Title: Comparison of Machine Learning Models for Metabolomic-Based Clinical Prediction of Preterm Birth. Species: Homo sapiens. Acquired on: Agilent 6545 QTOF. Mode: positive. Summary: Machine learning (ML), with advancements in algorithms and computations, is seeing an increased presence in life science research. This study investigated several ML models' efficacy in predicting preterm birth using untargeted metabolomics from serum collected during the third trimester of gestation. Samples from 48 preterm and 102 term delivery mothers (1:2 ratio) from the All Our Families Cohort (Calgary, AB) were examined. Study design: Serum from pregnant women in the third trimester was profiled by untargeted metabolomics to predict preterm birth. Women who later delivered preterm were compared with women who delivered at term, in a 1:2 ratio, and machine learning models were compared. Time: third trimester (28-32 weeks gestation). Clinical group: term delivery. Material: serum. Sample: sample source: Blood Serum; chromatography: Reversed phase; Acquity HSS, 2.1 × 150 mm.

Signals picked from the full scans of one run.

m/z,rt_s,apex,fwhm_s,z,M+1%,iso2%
369.226,529,4.9e2,3,-,-,-
331.142,529,7.0e2,4,-,-,-
441.164,529,6.4e2,3,-,-,-
359.221,529,4.6e2,14,-,-,-
483.804,529,4.5e2,9,-,-,-
163.586,530,1.5e3,4,-,-,-
431.262,530,9.7e2,4,1,40,-
269.172,530,7.2e2,4,-,-,-
357.203,530,1.2e3,4,-,-,-
777.393,530,5.0e2,2,-,-,-
233.587,531,8.1e2,4,-,-,-
172.169,531,2.8e3,4,1,12,-
160.562,531,1.1e3,4,-,-,-
181.076,531,9.8e2,3,-,-,-
319.187,531,1.2e3,11,-,-,-
483.302,531,6.9e2,11,-,-,-
254.100,531,6.5e2,3,-,-,-
432.253,531,5.1e2,5,-,-,-
695.453,532,1.4e3,12,-,-,-
234.149,532,6.1e2,3,-,-,-
102.970,532,4.8e2,132,-,-,-
652.430,532,7.3e2,11,-,-,-
481.289,532,4.5e2,3,-,-,-
696.456,533,5.4e2,9,-,-,-
651.428,533,2.4e3,11,-,-,-
274.180,533,6.6e2,5,-,-,-
235.130,533,6.0e2,6,-,-,-
666.414,534,4.6e2,12,-,-,-
323.146,534,1.3e3,7,1,22,-
449.213,534,6.2e2,5,-,-,-
267.192,534,6.1e2,4,-,-,-
461.289,535,6.5e2,8,-,-,-
296.162,535,1.3e3,5,-,-,-
267.156,535,8.5e2,4,-,-,-
325.162,535,6.3e2,8,-,-,-
251.198,536,1.3e3,5,-,-,-
483.255,536,9.7e2,3,-,-,-
602.446,536,5.9e2,10,-,-,-
317.172,536,5.1e2,5,-,-,-
423.234,536,5.1e2,3,-,-,-
297.165,536,4.9e2,6,-,-,-
247.167,536,2.1e3,6,-,-,-
289.138,536,9.5e2,3,-,-,-
276.195,536,9.4e2,3,-,-,-
353.192,536,5.9e2,5,-,-,-
90.976,536,5.2e2,5,-,-,-
409.216,536,5.2e2,6,-,-,-
501.177,536,5.0e2,3,-,-,-
295.111,536,4.8e2,4,-,-,-
293.171,536,4.7e2,11,-,-,-
411.204,536,1.8e3,3,1,22,-
519.253,536,1.1e3,3,1,28,-
285.107,536,1.0e3,2,-,-,-
299.080,536,1.0e3,4,-,-,-
243.091,536,6.4e2,4,-,-,-
313.234,536,5.8e2,3,-,-,-
306.206,536,5.5e2,4,-,-,-
341.157,536,5.5e2,6,-,-,-
197.084,536,5.3e2,4,-,-,-
203.102,536,5.0e2,2,-,-,-
254.083,536,4.5e2,3,-,-,-
607.401,537,3.2e3,11,1,26,-
271.086,537,2.2e3,4,1,16,19
281.208,537,1.2e3,4,-,-,-
238.111,537,8.7e2,4,-,-,-
297.110,537,7.7e2,4,-,-,-
333.167,537,6.4e2,3,-,-,-
457.279,537,6.2e2,8,-,-,-
285.145,537,5.9e2,3,-,-,-
107.966,537,4.8e2,54,-,-,-
492.315,537,7.3e2,4,-,-,-
447.195,537,7.0e2,2,-,-,-
644.402,537,5.0e2,14,-,-,-
420.258,537,7.9e2,3,-,-,-
257.121,537,5.8e2,6,-,-,-
241.177,538,3.0e3,4,1,12,-
465.245,538,1.3e3,3,-,-,-
380.255,538,9.2e2,7,-,-,-
319.151,538,5.4e2,3,-,-,-
263.161,538,4.6e2,7,-,-,-
209.189,538,1.2e3,4,-,-,-
256.227,538,7.7e2,8,-,-,-
191.179,539,5.8e2,4,-,-,-
303.192,539,5.7e2,8,-,-,-
354.202,539,5.5e2,5,-,-,-
330.336,539,5.2e2,4,-,-,-
520.823,539,4.5e2,11,-,-,-
86.517,539,4.5e2,26,-,-,-
395.230,539,1.9e3,3,1,21,-
261.145,539,7.9e2,4,-,-,-
514.315,539,6.7e2,4,1,54,-
494.252,539,6.3e2,4,-,-,-
188.143,540,7.1e2,5,-,-,-
119.086,540,7.0e2,4,-,-,-
363.177,540,5.7e2,5,-,-,-
461.282,540,5.3e2,5,-,-,-
234.148,540,2.9e3,4,-,-,-
851.395,540,7.4e2,3,1,46,-
542.332,540,4.7e2,17,-,-,-
460.268,540,1.8e3,4,-,-,-
622.389,540,6.4e2,11,-,-,-
285.203,540,5.7e2,3,-,-,-
227.083,540,4.7e2,4,-,-,-
187.586,541,5.7e2,5,-,-,-
253.631,541,1.9e3,4,2,23,-
295.189,541,1.1e3,4,-,-,-
490.289,542,2.5e3,4,1,25,-
564.378,542,1.0e3,11,-,-,-
520.321,542,7.0e2,15,-,-,-
558.419,542,6.6e2,11,-,-,-
298.177,542,6.1e2,3,-,-,-
321.203,542,4.6e2,13,-,-,-
569.328,542,1.9e3,3,1,25,-
186.185,542,1.2e3,4,-,-,-
255.193,542,1.2e3,3,-,-,-
297.240,542,7.2e2,5,-,-,-
309.204,542,4.4e2,7,-,-,-
323.156,542,5.0e2,5,-,-,-
600.376,543,7.0e2,10,2,71,-
498.307,543,1.0e3,15,-,-,-
310.234,543,8.5e2,3,-,-,-
476.796,543,7.1e2,12,-,-,-
439.275,543,4.8e2,8,-,-,-
619.401,544,9.3e2,8,1,42,-
239.162,544,6.4e2,4,-,-,-
224.143,544,1.4e3,3,-,-,-
578.362,544,7.1e2,12,2,62,-
183.175,544,5.6e2,4,-,-,-
122.096,545,1.1e3,7,-,-,-
290.208,545,7.3e2,3,-,-,-
514.393,545,6.0e2,12,-,-,-
498.810,545,5.9e2,12,-,-,-
121.088,545,8.1e2,6,-,-,-
547.344,546,1.0e3,7,1,33,-
198.185,546,5.5e2,3,-,-,-
239.143,546,5.2e2,3,-,-,-
275.161,546,9.2e2,7,-,-,-
279.193,546,7.5e2,12,-,-,-
476.294,546,1.5e3,13,-,-,-
473.817,546,5.9e2,13,-,-,-
251.164,547,1.0e3,3,-,-,-
405.224,547,6.9e2,4,-,-,-
191.163,547,5.5e2,6,-,-,-
454.282,547,1.8e3,13,2,48,-
520.352,547,1.2e3,10,-,-,-
353.192,547,5.9e2,6,-,-,-
317.247,547,5.1e2,4,-,-,-
274.180,547,5.0e2,5,-,-,-
451.804,548,7.1e2,12,2,39,-
198.601,548,7.2e2,4,-,-,-
292.190,548,7.2e2,5,-,-,-
220.134,548,5.2e2,3,-,-,-
307.223,549,1.1e3,8,-,-,-
91.007,549,1.1e3,61,-,-,-
497.271,549,9.5e2,4,1,35,-
494.322,549,9.4e2,5,-,-,-
432.770,549,9.4e2,11,2,36,-
556.349,549,8.3e2,10,-,-,-
540.304,550,9.8e2,4,1,32,-
255.156,550,5.6e2,5,-,-,-
518.323,550,3.2e3,4,-,-,-
335.161,550,3.2e3,4,1,18,-
432.269,550,2.1e3,13,1,16,-
278.639,550,9.8e2,4,-,-,-
425.214,550,9.7e2,4,-,-,-
329.208,550,8.9e2,7,-,-,-
259.166,550,5.3e2,12,-,-,-
429.791,552,7.6e2,11,-,-,-
470.367,552,6.1e2,8,-,-,-
235.167,552,8.9e2,11,-,-,-
542.323,552,1.8e3,4,1,30,-
564.304,552,7.0e2,4,-,-,-
290.638,552,6.4e2,4,-,-,-
365.171,553,1.4e3,4,1,24,-
257.175,553,5.0e2,3,-,-,-
427.268,553,1.8e3,3,-,-,-
324.141,553,1.6e3,4,-,-,-
483.226,553,1.1e3,4,-,-,-
489.242,553,1.1e3,4,-,-,-
337.234,553,9.3e2,9,-,-,-
534.336,553,7.5e2,10,-,-,-
499.196,553,4.6e2,3,-,-,-
462.305,553,1.3e3,3,1,28,-
249.145,553,4.9e2,4,-,-,-
498.190,553,4.9e2,3,-,-,-
319.187,554,8.2e2,5,-,-,-
722.464,554,5.6e2,7,-,-,-
410.256,554,2.3e3,13,1,15,-
797.521,554,7.1e2,13,-,-,-
428.271,554,4.9e2,3,-,-,-
397.255,555,2.6e3,3,1,20,-
351.132,555,5.1e2,3,-,-,-
278.175,555,6.4e2,4,-,-,-
471.291,555,5.2e2,10,-,-,-
410.757,556,9.3e2,14,-,-,-
512.323,556,5.2e2,15,-,-,-
265.177,556,4.7e2,8,-,-,-
753.495,557,1.3e3,13,-,-,-
571.355,557,8.4e2,12,2,57,-
186.186,557,6.3e2,3,-,-,-
244.226,557,5.1e2,5,-,-,-
219.175,557,4.9e2,4,-,-,-
593.367,557,6.6e2,13,-,-,-
407.778,557,6.4e2,12,-,-,-
305.208,558,2.1e3,5,-,-,-
351.156,558,6.1e2,3,-,-,-
388.744,558,7.6e2,11,-,-,-
754.498,558,5.3e2,13,-,-,-
279.099,558,1.7e3,4,1,25,-
295.189,558,8.2e2,4,-,-,-
549.843,558,6.4e2,12,-,-,-
325.197,559,1.5e3,3,-,-,-
388.243,559,2.0e3,12,-,-,-
679.459,560,3.0e3,7,1,32,-
546.864,560,4.6e2,14,-,-,-
549.341,561,1.3e3,12,-,-,-
267.193,561,5.0e2,5,-,-,-
516.305,561,3.0e3,7,1,22,-
266.639,561,2.4e3,5,2,27,-
432.300,561,7.6e2,7,-,-,-
261.182,561,5.8e2,6,-,-,-
495.326,562,1.6e3,7,-,-,-
365.171,562,9.2e2,5,-,-,-
524.851,562,6.0e2,14,-,-,-
709.469,562,2.7e3,11,1,35,-
366.229,562,6.9e2,13,2,42,-
383.166,562,5.9e2,6,-,-,-
490.309,563,4.7e2,14,-,-,-
269.136,563,6.1e2,6,-,-,-
527.329,563,1.6e3,13,2,53,-
231.159,563,7.1e2,3,-,-,-
157.083,564,7.4e2,58,-,-,-
353.229,565,1.6e3,5,1,19,-
197.594,565,7.5e2,3,-,-,-
170.097,565,7.0e2,4,-,-,-
218.107,565,5.5e2,3,-,-,-
381.224,565,6.0e2,3,-,-,-
439.265,566,1.6e3,3,1,22,-
434.150,566,1.2e3,3,-,-,-
378.158,566,8.7e2,4,-,-,-
343.187,566,7.2e2,2,-,-,-
203.107,566,6.5e2,3,-,-,-
220.133,566,2.7e3,4,-,-,-
231.174,566,1.2e3,4,-,-,-
666.446,566,1.2e3,10,-,-,-
356.136,566,4.8e2,2,-,-,-
551.383,567,3.0e3,3,1,34,-
291.156,567,2.5e3,4,1,19,-
573.365,567,2.2e3,3,1,31,-
217.158,567,2.1e3,4,1,17,-
360.147,567,1.9e3,4,1,21,-
401.174,567,1.7e3,4,1,22,-
234.185,567,1.6e3,3,-,-,-
453.276,567,1.3e3,3,2,57,-
228.101,567,1.1e3,4,2,30,-
315.682,567,1.1e3,3,2,41,-
393.122,567,9.8e2,4,-,-,-
367.208,567,9.1e2,4,-,-,-
502.838,567,7.4e2,13,2,63,-
635.335,567,7.4e2,3,-,-,-
419.147,567,7.0e2,3,-,-,-
660.487,567,6.6e2,10,-,-,-
417.146,567,5.8e2,4,-,-,-
157.575,567,5.6e2,5,-,-,-
433.257,567,5.5e2,3,-,-,-
57.069,567,5.4e2,4,-,-,-
281.172,567,4.7e2,6,-,-,-
178.088,567,1.5e3,5,-,-,-
227.101,567,1.1e3,5,-,-,-
248.201,567,7.3e2,4,-,-,-
175.111,567,5.4e2,3,-,-,-
327.192,567,5.0e2,8,-,-,-
329.208,567,1.1e3,6,1,23,-
325.176,567,7.1e2,5,-,-,-
418.163,567,6.2e2,4,-,-,-
345.182,567,5.1e2,2,-,-,-
523.287,567,4.6e2,5,-,-,-
485.144,568,7.1e2,3,-,-,-
332.330,568,6.2e2,5,-,-,-
211.126,568,5.4e2,4,-,-,-
505.315,568,2.0e3,14,2,56,-
305.208,568,1.8e3,17,1,18,-
478.291,568,8.6e2,4,1,31,-
347.218,568,4.6e2,6,-,-,-
337.104,569,1.8e3,4,1,22,-
387.270,570,6.6e2,5,-,-,-
483.302,570,2.5e3,12,1,20,-
227.200,570,5.7e2,4,-,-,-
215.582,571,1.0e3,4,-,-,-
250.180,571,6.4e2,8,-,-,-
310.156,571,1.0e3,4,-,-,-
177.080,571,4.6e2,2,-,-,-
715.238,571,1.9e3,3,1,36,43
713.240,571,1.3e3,3,1,38,-
319.225,571,1.1e3,7,-,-,-
480.825,571,1.1e3,12,2,47,-
350.127,571,8.2e2,4,-,-,-
317.171,571,6.6e2,4,-,-,-
502.291,571,6.0e2,4,-,-,-
372.109,572,9.6e2,4,-,-,-
92.503,573,4.7e2,39,-,-,-
277.177,573,5.3e2,12,-,-,-
333.202,573,4.5e2,16,-,-,-
616.461,573,7.0e2,12,-,-,-
622.890,573,4.7e2,12,-,-,-
483.804,574,1.1e3,13,-,-,-
307.187,574,5.8e2,16,-,-,-
504.308,574,4.7e2,8,-,-,-
357.278,574,1.2e3,4,1,33,-
200.201,574,5.8e2,4,-,-,-
482.324,575,1.2e3,5,-,-,-
458.811,575,1.1e3,10,-,-,-
209.153,575,8.7e2,4,-,-,-
568.337,575,4.9e2,4,-,-,-
291.646,575,1.0e3,4,-,-,-
622.389,575,6.9e2,8,-,-,-
566.320,575,1.2e3,6,1,30,-
459.312,576,5.5e2,12,-,-,-
383.166,576,5.0e2,6,-,-,-
461.289,576,2.9e3,12,2,50,-
284.331,576,7.1e2,10,-,-,-
563.357,576,4.7e2,9,-,-,-
347.161,576,9.6e2,4,-,-,-
677.443,576,5.8e2,7,-,-,-
168.577,577,8.2e2,4,-,-,-
257.174,577,5.6e2,5,-,-,-
279.156,577,1.3e3,4,-,-,-
271.639,577,6.1e2,5,-,-,-
597.897,577,5.0e2,11,-,-,-
481.276,578,1.7e3,4,1,31,-
250.178,578,6.5e2,10,-,-,-
189.091,578,6.2e2,4,-,-,-
547.284,578,2.1e3,3,-,-,-
258.623,578,1.4e3,4,-,-,-
548.280,578,9.5e2,4,-,-,-
282.623,578,5.4e2,3,-,-,-
313.097,578,4.5e2,4,-,-,-
500.273,579,2.3e3,3,1,21,-
367.208,579,1.4e3,3,-,-,-
600.376,579,9.4e2,11,2,65,-
285.101,579,9.2e2,4,-,-,-
235.169,579,9.0e2,4,-,-,-
448.289,579,6.2e2,2,-,-,-
311.126,579,5.8e2,4,-,-,-
321.239,579,4.4e2,18,-,-,-
291.231,579,3.0e3,4,1,21,-
363.177,579,1.4e3,4,-,-,-
436.799,579,1.1e3,12,-,-,-
335.218,579,1.0e3,5,-,-,-
123.044,579,7.3e2,4,-,-,-
179.107,579,2.0e3,4,1,16,-
259.127,579,5.4e2,3,-,-,-
485.309,580,2.5e3,6,1,35,-
428.285,580,4.5e2,10,-,-,-
270.623,580,9.2e2,3,-,-,-
578.864,580,7.3e2,13,-,-,-
605.385,580,7.1e2,7,1,55,-
439.276,580,2.9e3,13,2,48,-
271.137,580,2.1e3,6,-,-,-
524.273,580,1.3e3,3,-,-,-
347.218,580,1.3e3,4,-,-,-
267.174,580,5.5e2,4,-,-,-
503.318,581,1.6e3,4,1,27,-
423.198,581,1.2e3,3,-,-,-
293.150,581,8.0e2,2,-,-,-
437.300,581,5.2e2,14,-,-,-
541.269,581,8.5e2,6,-,-,-
548.378,581,7.0e2,4,-,-,-
140.068,582,1.9e3,8,-,-,-
578.363,582,1.3e3,15,-,-,-
572.435,582,6.6e2,10,-,-,-
855.562,582,6.2e2,12,-,-,-
627.297,582,1.3e3,5,-,-,-
610.307,583,2.1e3,4,-,-,-
303.646,583,7.3e2,5,-,-,-
550.302,583,6.6e2,4,-,-,-
619.256,583,5.7e2,6,-,-,-
798.977,583,5.3e2,3,2,83,-
621.280,583,5.1e2,5,-,-,-
200.201,583,2.2e3,4,-,-,-
287.633,583,1.6e3,4,2,29,-
289.631,583,1.1e3,6,-,-,-
801.986,583,9.2e2,3,2,104,-
600.278,583,7.9e2,5,-,-,-
288.633,583,2.2e3,6,2,38,-
287.131,583,1.6e3,6,1,30,-
546.796,583,5.5e2,4,-,-,-
604.290,584,1.2e3,6,-,-,-
558.293,584,1.1e3,4,1,55,45
548.298,584,6.5e2,2,-,-,-
611.310,584,6.5e2,4,-,-,-
813.985,584,5.7e2,3,2,84,-
451.265,584,5.5e2,4,-,-,-
551.312,584,1.5e3,4,2,63,-
523.346,584,7.4e2,9,-,-,-
271.657,584,5.3e2,5,-,-,-
325.670,584,4.9e2,4,-,-,-
628.296,584,4.6e2,6,-,-,-
811.537,585,1.3e3,11,1,37,-
972.575,585,1.1e3,3,1,50,-
